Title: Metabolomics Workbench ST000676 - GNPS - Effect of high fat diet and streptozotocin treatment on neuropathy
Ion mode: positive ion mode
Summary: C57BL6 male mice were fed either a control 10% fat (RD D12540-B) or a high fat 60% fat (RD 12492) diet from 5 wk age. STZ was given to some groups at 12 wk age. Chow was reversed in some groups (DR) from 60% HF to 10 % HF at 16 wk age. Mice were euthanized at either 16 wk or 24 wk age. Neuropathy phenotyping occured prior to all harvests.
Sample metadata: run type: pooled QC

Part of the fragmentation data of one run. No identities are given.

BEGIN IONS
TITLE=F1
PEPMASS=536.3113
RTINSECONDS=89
519.4005 73
501.3933 93
495.3784 14
483.3922 13
477.2270 100
465.3699 29
403.3568 11
369.2815 12
367.2737 9
265.2218 8
END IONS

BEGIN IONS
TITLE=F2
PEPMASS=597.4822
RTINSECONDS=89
580.1739 42
579.3867 7
535.3152 5
497.3415 13
496.3366 100
319.1664 4
184.0772 13
184.0691 4
104.1053 5
59.0636 11
END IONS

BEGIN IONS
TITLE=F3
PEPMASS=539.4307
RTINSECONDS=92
522.4172 37
521.4227 100
504.4207 10
504.3969 19
503.4136 50
485.4102 10
467.3816 11
393.3660 9
391.3597 14
375.3618 14
END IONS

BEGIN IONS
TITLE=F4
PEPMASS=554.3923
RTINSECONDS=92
554.3943 15
496.3411 100
478.3281 6
184.0729 13
END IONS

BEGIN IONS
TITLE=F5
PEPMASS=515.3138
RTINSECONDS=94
515.3141 100
485.7742 6
478.3252 13
478.2611 3
431.1888 4
316.9481 1
313.2726 3
240.1011 2
162.9479 2
104.1073 7
END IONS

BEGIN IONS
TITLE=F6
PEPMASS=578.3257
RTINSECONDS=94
578.3318 100
526.3085 11
520.3399 47
519.2516 3
518.3336 20
462.2775 5
459.2440 6
313.2600 3
266.0674 3
104.1079 10
END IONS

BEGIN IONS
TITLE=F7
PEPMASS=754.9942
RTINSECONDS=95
754.9935 68
518.3237 100
496.3407 72
478.3200 5
459.2530 10
184.0755 6
104.1064 4
END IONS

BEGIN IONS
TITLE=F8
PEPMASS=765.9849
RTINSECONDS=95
765.9890 32
519.3128 2
518.3202 100
459.2501 21
END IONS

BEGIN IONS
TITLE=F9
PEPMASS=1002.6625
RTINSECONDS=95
1002.6585 100
999.4765 1
992.6930 1
992.6703 1
991.6717 30
534.2910 2
518.3233 4
510.3704 1
496.3398 6
184.0754 1
END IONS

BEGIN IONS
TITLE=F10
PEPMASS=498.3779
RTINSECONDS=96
496.7611 7
480.3355 76
315.2795 6
186.0777 39
185.0762 51
184.0732 100
124.9999 6
105.1108 11
104.1078 27
86.0982 5
END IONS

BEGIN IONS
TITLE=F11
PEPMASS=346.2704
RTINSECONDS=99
346.2710 100
329.2662 5
329.0070 16
328.2137 7
302.0336 18
284.0142 5
258.0449 6
256.0215 7
240.0334 5
214.0495 5
END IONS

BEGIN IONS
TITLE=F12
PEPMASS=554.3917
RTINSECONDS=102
554.3923 16
496.3405 100
478.3284 6
184.0722 10
END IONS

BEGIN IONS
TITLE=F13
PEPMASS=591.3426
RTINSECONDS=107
591.3427 100
589.4627 3
573.4733 14
313.1634 1
279.2342 6
133.0883 3
59.0633 11
END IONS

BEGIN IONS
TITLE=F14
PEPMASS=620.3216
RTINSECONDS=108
620.3217 100
560.3047 11
504.2834 6
501.2246 4
457.2034 4
445.2173 2
321.2140 3
184.0717 3
162.9454 2
104.1068 3
END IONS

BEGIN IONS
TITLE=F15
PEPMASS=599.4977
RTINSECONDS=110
599.4968 100
564.4399 3
526.2931 6
470.2249 2
364.1885 3
321.1984 3
319.1939 46
297.2417 2
59.0713 1
59.0622 8
END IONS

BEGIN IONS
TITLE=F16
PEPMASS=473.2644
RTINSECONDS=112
473.2665 100
471.7570 1
456.2383 2
438.3564 1
420.3662 1
420.3531 1
327.2801 2
146.9822 1
59.0622 12
END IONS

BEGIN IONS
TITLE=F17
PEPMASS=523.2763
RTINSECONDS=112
505.3488 64
504.3514 3
446.2758 3
340.2914 5
185.0752 30
184.0733 100
124.9996 6
105.1111 5
104.1072 21
86.0968 3
END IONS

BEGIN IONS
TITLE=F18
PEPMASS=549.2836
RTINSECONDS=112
532.2762 100
531.3729 12
490.2470 47
489.2261 12
437.1922 13
185.0737 17
184.0737 74
119.0842 15
104.1090 15
59.0631 25
END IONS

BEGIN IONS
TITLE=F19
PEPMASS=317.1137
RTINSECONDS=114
317.1154 100
300.2708 7
299.2237 4
299.1590 1
281.2466 14
257.2618 5
256.9631 8
245.2439 1
109.1011 1
87.0487 5
END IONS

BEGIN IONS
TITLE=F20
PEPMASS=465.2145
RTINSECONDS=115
465.2086 23
448.3598 37
412.3389 44
331.1427 64
281.1136 18
237.1623 30
235.1463 100
223.1546 22
220.1258 44
197.0770 29
END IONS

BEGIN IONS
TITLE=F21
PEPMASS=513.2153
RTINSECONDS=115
513.2169 45
510.3665 4
495.3484 8
478.4082 4
460.3730 5
457.1520 100
186.0794 7
185.0737 9
184.0730 10
104.1081 5
END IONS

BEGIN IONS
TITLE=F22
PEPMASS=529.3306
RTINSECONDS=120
529.3300 100
512.4252 3
499.7929 2
492.3447 14
470.2739 4
329.2061 5
328.2039 4
162.9490 2
133.0866 2
104.1091 4
END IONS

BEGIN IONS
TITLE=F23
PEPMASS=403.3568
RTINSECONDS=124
403.3577 100
139.0059 7
END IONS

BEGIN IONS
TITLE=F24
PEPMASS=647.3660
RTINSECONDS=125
647.3723 100
587.1858 40
531.1238 36
184.0737 12
117.1033 11
116.1572 1
116.1464 7
END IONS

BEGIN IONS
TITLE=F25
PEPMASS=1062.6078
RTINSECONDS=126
1062.6188 60
554.2646 10
553.2783 3
553.2529 5
532.3395 100
531.3665 2
530.3623 5
473.2618 8
END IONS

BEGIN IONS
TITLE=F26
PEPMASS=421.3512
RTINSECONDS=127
404.1306 10
320.1991 4
257.0027 8
239.1465 100
177.1256 3
133.0849 28
END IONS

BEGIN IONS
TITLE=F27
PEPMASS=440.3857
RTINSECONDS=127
440.3850 100
423.3547 43
422.3608 7
320.2079 5
241.1516 23
240.1502 47
239.1479 30
135.0903 3
133.0839 6
89.0623 5
END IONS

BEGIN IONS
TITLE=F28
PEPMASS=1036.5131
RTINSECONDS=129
1036.5096 51
548.2988 50
531.2746 100
411.1803 3
397.2013 5
119.0864 3
END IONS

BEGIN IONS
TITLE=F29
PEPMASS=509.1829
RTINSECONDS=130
509.1837 100
492.2310 21
453.1351 11
436.1546 3
380.0965 5
379.0955 6
321.0321 8
279.1164 5
147.0180 3
104.1078 6
END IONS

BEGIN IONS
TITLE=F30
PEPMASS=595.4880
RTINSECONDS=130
595.4798 38
578.4941 9
577.4739 100
560.4820 21
560.4608 14
559.4729 67
535.3403 8
435.3537 29
391.3597 14
279.2274 16
END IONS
